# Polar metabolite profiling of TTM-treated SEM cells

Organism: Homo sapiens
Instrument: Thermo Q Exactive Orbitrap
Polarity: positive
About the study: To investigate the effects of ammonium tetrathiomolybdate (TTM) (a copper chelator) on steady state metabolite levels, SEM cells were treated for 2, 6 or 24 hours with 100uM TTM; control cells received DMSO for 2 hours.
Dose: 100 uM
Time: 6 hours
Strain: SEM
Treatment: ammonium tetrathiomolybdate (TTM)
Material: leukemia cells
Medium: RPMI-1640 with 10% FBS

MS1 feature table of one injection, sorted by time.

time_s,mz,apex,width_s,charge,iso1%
286,331.003,1.1e5,8,-,-
287,186.089,2.0e5,7,-,-
287,814.977,1.5e5,38,-,-
287,663.456,9.8e4,26,-,-
288,413.962,2.5e5,20,-,-
288,418.009,2.5e5,67,-,-
288,152.082,2.4e5,21,-,-
289,403.006,2.0e5,15,-,-
289,80.050,1.0e5,6,-,-
290,194.093,1.5e5,63,-,-
291,302.087,9.2e5,8,1,14
291,154.050,8.7e5,12,-,-
291,146.981,7.4e5,56,-,-
291,413.970,3.5e5,52,-,-
291,199.984,2.5e5,9,-,-
291,309.127,1.9e5,6,-,-
291,158.090,1.4e5,33,-,-
291,240.098,1.4e5,17,-,-
291,142.062,1.3e5,10,-,-
291,397.970,1.1e5,9,-,-
293,172.097,7.3e5,10,-,-
293,199.072,5.1e5,17,-,-
293,207.077,3.7e5,26,-,-
293,290.088,3.4e5,22,-,-
293,345.088,3.2e5,18,-,-
293,260.077,3.0e5,56,-,-
293,273.061,2.7e5,14,-,-
293,198.088,2.6e5,33,-,-
293,166.050,2.4e5,39,-,-
293,350.109,2.1e5,23,-,-
293,226.132,2.0e5,7,-,-
293,288.072,1.9e5,17,-,-
293,335.007,1.7e5,12,-,-
293,193.061,1.1e5,20,-,-
293,164.082,1.1e5,13,-,-
293,307.093,9.9e4,7,-,-
294,127.051,9.7e5,16,-,-
294,170.045,7.3e5,58,-,-
294,180.066,6.0e5,15,-,-
294,337.032,5.9e5,26,-,-
294,256.083,5.8e5,39,-,-
294,240.087,5.7e5,29,-,-
294,199.108,4.7e5,45,-,-
294,364.991,4.4e5,41,-,-
294,238.071,2.8e5,31,-,-
294,315.119,2.7e5,23,-,-
294,331.114,2.4e5,21,-,-
294,319.021,2.3e5,25,-,-
294,380.966,2.2e5,16,-,-
294,222.077,1.8e5,25,-,-
294,201.078,1.7e5,9,-,-
294,215.140,1.5e5,23,-,-
294,224.092,1.4e5,35,-,-
294,236.113,1.3e5,13,-,-
294,310.093,1.2e5,13,-,-
294,114.068,1.2e5,17,-,-
294,186.040,1.1e5,11,-,-
294,746.572,1.1e5,7,-,-
294,229.090,1.1e5,17,-,-
294,147.056,1.1e5,12,-,-
294,199.080,1.0e5,8,-,-
294,370.114,9.0e4,7,-,-
295,266.066,2.7e5,15,-,-
295,197.056,2.0e5,28,-,-
295,186.089,1.9e5,46,-,-
295,272.113,1.8e5,52,-,-
295,326.088,1.8e5,35,-,-
295,249.088,1.7e5,11,-,-
295,223.108,1.6e5,17,-,-
295,271.082,1.3e5,7,-,-
295,394.354,1.3e5,12,-,-
295,343.114,1.3e5,18,-,-
295,247.093,1.2e5,9,-,-
295,254.103,1.1e5,10,-,-
296,242.066,4.8e5,40,-,-
296,492.987,2.7e5,26,-,-
296,493.981,2.3e5,13,-,-
296,333.130,2.0e5,8,-,-
296,169.069,1.6e5,17,-,-
296,181.061,1.5e5,24,-,-
296,215.067,1.4e5,9,-,-
296,351.011,1.4e5,28,-,-
296,96.045,1.1e5,18,-,-
297,213.124,3.7e5,16,-,-
297,298.092,2.8e5,25,-,-
297,257.097,2.6e5,49,-,-
297,168.012,2.5e5,21,-,-
297,126.079,2.0e5,16,-,-
297,237.124,1.5e5,26,-,-
297,279.098,1.3e5,12,-,-
297,312.108,1.2e5,58,-,-
298,174.090,9.3e5,21,-,-
298,108.068,5.5e5,20,-,-
298,196.061,5.4e5,47,-,-
298,194.082,1.9e5,15,-,-
298,146.082,1.9e5,86,-,-
298,367.006,1.6e5,39,-,-
298,280.082,1.3e5,17,-,-
298,376.125,1.2e5,23,-,-
299,287.088,3.3e5,21,-,-
299,301.121,2.7e5,15,-,-
299,101.071,2.1e5,16,-,-
299,358.142,2.0e5,12,-,-
299,122.072,1.6e5,18,-,-
299,403.306,1.5e5,31,-,-
299,227.140,1.3e5,15,-,-
299,315.072,1.2e5,17,-,-
301,330.119,2.3e5,58,-,-
301,287.077,1.9e5,26,-,-
301,244.119,1.5e5,14,-,-
301,229.200,1.4e5,9,-,-
302,234.145,5.8e5,16,-,-
302,109.076,3.8e5,25,-,-
302,268.082,3.5e5,46,-,-
302,267.098,2.7e5,63,-,-
302,233.086,2.2e5,46,-,-
302,185.056,2.1e5,21,-,-
302,295.093,2.0e5,46,-,-
302,289.104,1.6e5,29,-,-
302,246.170,1.6e5,16,-,-
302,154.098,1.6e5,32,-,-
302,227.056,1.2e5,7,-,-
303,103.039,6.4e5,39,-,-
303,245.066,5.2e5,16,-,-
303,344.098,4.4e5,36,-,-
303,152.071,2.8e5,39,-,-
303,330.083,2.6e5,25,-,-
303,323.088,2.0e5,18,-,-
303,248.077,1.9e5,41,-,-
303,356.098,1.8e5,48,-,-
303,317.087,1.6e5,15,-,-
303,296.077,1.5e5,35,-,-
303,320.098,1.5e5,46,-,-
303,117.066,1.4e5,16,-,-
303,199.089,1.3e5,12,-,-
304,477.952,7.1e5,25,-,-
304,134.082,5.9e5,17,-,-
304,789.622,4.8e5,45,-,-
304,187.061,4.7e5,41,-,-
304,147.092,2.4e5,48,-,-
304,367.060,1.7e5,10,-,-
304,227.067,1.7e5,46,-,-
304,526.433,1.6e5,112,-,-
304,271.039,1.5e5,14,-,-
304,144.102,1.5e5,40,-,-
304,226.119,1.4e5,31,-,-
304,113.024,1.4e5,7,-,-
304,98.097,1.3e5,8,-,-
304,239.067,1.2e5,9,-,-
304,302.124,1.1e5,26,-,-
305,173.086,9.4e5,21,-,-
305,160.061,7.8e5,40,-,-
305,114.055,5.3e5,47,-,-
305,252.087,4.1e5,26,-,-
305,226.071,3.9e5,66,-,-
305,285.109,3.5e5,64,-,-
305,329.116,3.5e5,15,-,-
305,124.040,3.4e5,48,-,-
305,259.093,3.0e5,53,-,-
305,155.046,1.8e5,52,-,-
305,223.072,1.7e5,51,-,-
305,208.061,1.7e5,28,-,-
305,251.070,1.6e5,25,-,-
305,132.066,1.6e5,38,-,-
305,155.107,1.6e5,48,-,-
305,205.091,1.5e5,17,-,-
305,270.316,1.4e5,9,-,-
305,342.119,1.3e5,39,-,-
305,408.369,1.2e5,12,-,-
306,315.083,5.0e5,20,-,-
306,197.045,3.2e5,24,-,-
306,283.093,2.7e5,32,-,-
306,140.071,2.4e5,41,-,-
306,151.097,2.3e5,81,-,-
306,288.083,1.9e5,25,-,-
306,253.082,1.8e5,43,-,-
306,774.638,1.8e5,5,-,-
306,306.166,1.6e5,12,-,-
306,758.571,1.6e5,26,-,-
306,746.608,1.4e5,45,-,-
306,733.558,1.3e5,7,-,-
308,156.085,7.3e5,35,-,-
308,202.181,6.2e5,814,-,-
308,272.077,5.3e5,52,-,-
308,273.109,4.8e5,47,-,-
308,316.103,3.1e5,38,-,-
308,297.109,2.6e5,45,-,-
308,87.044,2.6e5,20,-,-
308,244.191,2.4e5,56,-,-
308,482.406,2.3e5,64,-,-
308,424.364,2.3e5,25,-,-
308,217.098,2.0e5,18,-,-
308,362.109,1.9e5,28,-,-
308,813.686,1.8e5,24,-,-
308,368.426,1.5e5,22,-,-
308,218.066,1.4e5,47,-,-
308,309.109,1.3e5,46,-,-
308,479.947,1.1e5,9,-,-
309,140.035,2.2e5,46,-,-
309,400.245,1.8e5,45,-,-
309,152.035,1.6e5,28,-,-
309,246.117,1.6e5,71,-,-
309,91.107,1.6e5,14,-,-
309,284.125,1.4e5,18,-,-
309,340.103,1.4e5,23,-,-
309,112.053,1.3e5,12,-,-
310,82.053,1.7e5,47,-,-
311,336.024,5.9e5,78,-,-
311,327.119,2.9e5,47,-,-
311,325.104,2.5e5,46,-,-
311,216.059,2.3e5,21,-,-
311,217.091,2.1e5,48,-,-
311,158.191,1.9e5,51,-,-
311,294.055,1.7e5,17,-,-
311,177.066,1.6e5,41,-,-
311,265.083,1.6e5,29,-,-
311,532.017,1.4e5,10,-,-
311,192.066,1.4e5,12,-,-
311,234.134,1.3e5,16,-,-
312,560.048,8.8e5,15,1,21
312,190.072,5.6e5,46,-,-
312,221.056,3.6e5,29,-,-
312,289.137,3.1e5,23,-,-
312,346.151,2.8e5,18,-,-
312,528.076,2.5e5,15,-,-
312,438.380,2.4e5,94,-,-
312,158.045,2.1e5,30,-,-
312,159.083,2.1e5,6,-,-
312,474.011,2.0e5,69,-,-
312,380.338,1.9e5,66,-,-
312,178.072,1.9e5,29,-,-
312,159.070,1.9e5,12,-,-
312,109.102,1.4e5,8,-,-
312,385.125,1.3e5,14,-,-
312,175.123,1.2e5,22,-,-
313,567.065,3.3e5,14,-,-
313,212.104,2.8e5,67,-,-
313,132.107,1.5e5,21,-,-
314,85.029,3.3e5,35,-,-
314,160.074,2.3e5,15,-,-
314,131.163,1.6e5,20,-,-
314,311.088,1.3e5,9,-,-
314,84.064,1.3e5,14,-,-
316,169.061,5.2e5,37,-,-
316,140.107,2.2e5,37,-,-
316,188.075,1.6e5,35,-,-
316,281.077,1.3e5,9,-,-
317,205.105,3.5e5,15,-,-
317,158.082,2.7e5,43,-,-
317,247.167,1.5e5,20,-,-
317,251.096,1.5e5,23,-,-
317,846.907,1.2e5,12,-,-
318,234.098,8.2e5,52,-,-
318,301.104,2.6e5,47,-,-
318,101.071,2.2e5,106,-,-
318,236.077,2.2e5,25,-,-
318,148.061,1.8e5,59,-,-
318,102.066,1.7e5,14,-,-
318,143.087,1.6e5,9,-,-
318,207.018,1.6e5,39,-,-
318,123.081,1.5e5,31,-,-
319,244.082,8.1e5,46,-,-
319,144.066,7.2e5,58,-,-
319,76.076,2.8e5,15,-,-
319,147.077,2.5e5,36,-,-
319,215.075,2.4e5,39,-,-
319,817.936,2.3e5,69,-,-
319,144.077,2.0e5,22,-,-
319,358.114,2.0e5,55,-,-
319,383.219,1.8e5,71,-,-
319,166.098,1.5e5,46,-,-
319,335.107,1.5e5,36,-,-
319,192.066,1.4e5,5,-,-
319,350.109,1.4e5,12,-,-
319,270.316,1.3e5,13,-,-
319,290.124,1.3e5,10,-,-
320,300.108,2.9e5,58,-,-
320,374.109,2.0e5,32,-,-
320,468.391,1.6e5,51,-,-
320,184.109,1.6e5,17,-,-
320,175.080,1.4e5,46,-,-
320,185.086,1.3e5,8,-,-
320,277.201,1.2e5,37,-,-
321,318.119,3.5e5,47,-,-
321,328.103,2.4e5,48,-,-
321,156.139,1.7e5,61,-,-
321,185.101,1.7e5,6,-,-
321,286.140,1.6e5,35,-,-
321,116.144,1.6e5,21,-,-
321,157.070,1.3e5,25,-,-
321,310.093,1.1e5,12,-,-
321,412.089,1.1e5,10,-,-
322,289.092,3.2e5,35,-,-
322,313.176,2.5e5,63,-,-
322,194.085,2.4e5,51,-,-
322,143.076,1.8e5,20,-,-
322,536.167,1.7e5,38,-,-
322,226.091,1.7e5,15,-,-
322,216.098,1.5e5,15,-,-
322,227.140,1.5e5,38,-,-
322,143.077,1.3e5,8,-,-
322,680.481,1.3e5,35,-,-
322,364.125,1.2e5,16,-,-
324,150.055,3.5e5,25,-,-
324,185.045,2.2e5,43,-,-
324,185.084,1.8e5,49,-,-
324,154.087,1.3e5,33,-,-
324,80.050,1.1e5,8,-,-
325,235.076,3.0e5,18,-,-
325,424.364,1.7e5,69,-,-
325,185.100,1.6e5,21,-,-
325,452.396,1.1e5,8,-,-
326,254.066,6.3e5,25,-,-
326,249.109,3.8e5,21,-,-
326,282.098,1.7e5,43,-,-
326,302.135,1.5e5,12,-,-
326,870.949,1.4e5,14,-,-
326,108.045,1.2e5,12,-,-
327,130.087,1.7e5,31,-,-
327,246.171,1.7e5,21,-,-
327,187.097,1.7e5,20,-,-
327,307.103,1.6e5,21,-,-
327,159.150,1.5e5,44,-,-
327,229.119,1.4e5,33,-,-
327,286.250,1.3e5,8,-,-
327,403.306,1.1e5,24,-,-
327,326.254,1.1e5,10,-,-
328,496.940,2.0e5,48,-,-
328,190.050,1.7e5,68,-,-
328,208.082,1.5e5,33,-,-
328,360.093,1.3e5,16,-,-
328,293.196,1.1e5,20,-,-
328,395.996,1.1e5,10,-,-
328,272.186,1.0e5,10,-,-
329,257.114,7.2e5,60,-,-
329,203.056,6.5e5,44,-,-
329,218.139,4.0e5,23,-,-
329,233.066,2.2e5,47,-,-
331,112.051,4.3e5,16,-,-
331,142.087,2.3e5,51,-,-
331,650.024,1.7e5,9,-,-
331,197.056,1.2e5,9,-,-
332,215.067,1.9e5,49,-,-
332,242.078,1.7e5,23,-,-
332,163.076,1.4e5,12,-,-
333,131.082,2.0e5,45,-,-
333,663.456,1.4e5,33,-,-
333,84.064,1.1e5,24,-,-
333,336.312,1.0e5,9,-,-
334,132.097,2.6e5,16,-,-
334,569.962,2.5e5,46,-,-
334,295.212,2.4e5,61,-,-
334,153.103,1.9e5,21,-,-
334,414.036,1.1e5,5,-,-
334,358.369,1.1e5,10,-,-
334,350.126,9.0e4,6,-,-
335,815.939,9.5e5,101,-,-
335,150.077,6.0e5,16,-,-
335,173.056,4.7e5,37,-,-
335,132.108,2.6e5,14,-,-
335,132.098,2.5e5,9,-,-
335,185.101,1.8e5,22,-,-
335,134.107,1.6e5,13,-,-
335,394.354,1.5e5,80,-,-
335,236.056,1.2e5,17,-,-
335,254.103,1.1e5,24,-,-
335,173.129,1.1e5,15,-,-
335,284.125,9.6e4,6,-,-
336,291.119,1.6e5,12,-,-
336,408.370,1.2e5,12,-,-
336,289.104,1.2e5,22,-,-
336,247.093,1.1e5,22,-,-
336,300.202,1.1e5,24,-,-
337,118.083,6.0e5,8,-,-
337,91.107,1.4e5,17,-,-
339,119.084,3.9e5,12,-,-
339,181.098,9.6e4,14,-,-
340,118.082,7.1e5,17,-,-
340,232.155,7.1e5,67,1,15
340,187.097,1.8e5,16,-,-
340,247.167,1.6e5,57,-,-
340,364.125,1.3e5,16,-,-
340,158.045,1.3e5,8,-,-
340,100.076,1.2e5,15,-,-
340,248.077,1.2e5,5,-,-
340,412.088,1.1e5,9,-,-
341,172.061,7.2e5,22,-,-
341,816.934,6.6e5,101,-,-
341,195.077,3.8e5,68,-,-
341,451.938,2.6e5,56,-,-
341,343.114,1.3e5,14,-,-
341,116.144,1.3e5,8,-,-
341,168.158,1.2e5,14,-,-
341,372.130,1.2e5,28,-,-
341,253.082,1.2e5,28,-,-
342,129.105,9.2e5,12,-,-
342,220.082,5.5e5,44,-,-
342,186.089,1.8e5,13,-,-
342,242.114,1.8e5,75,-,-
342,347.146,1.4e5,24,-,-
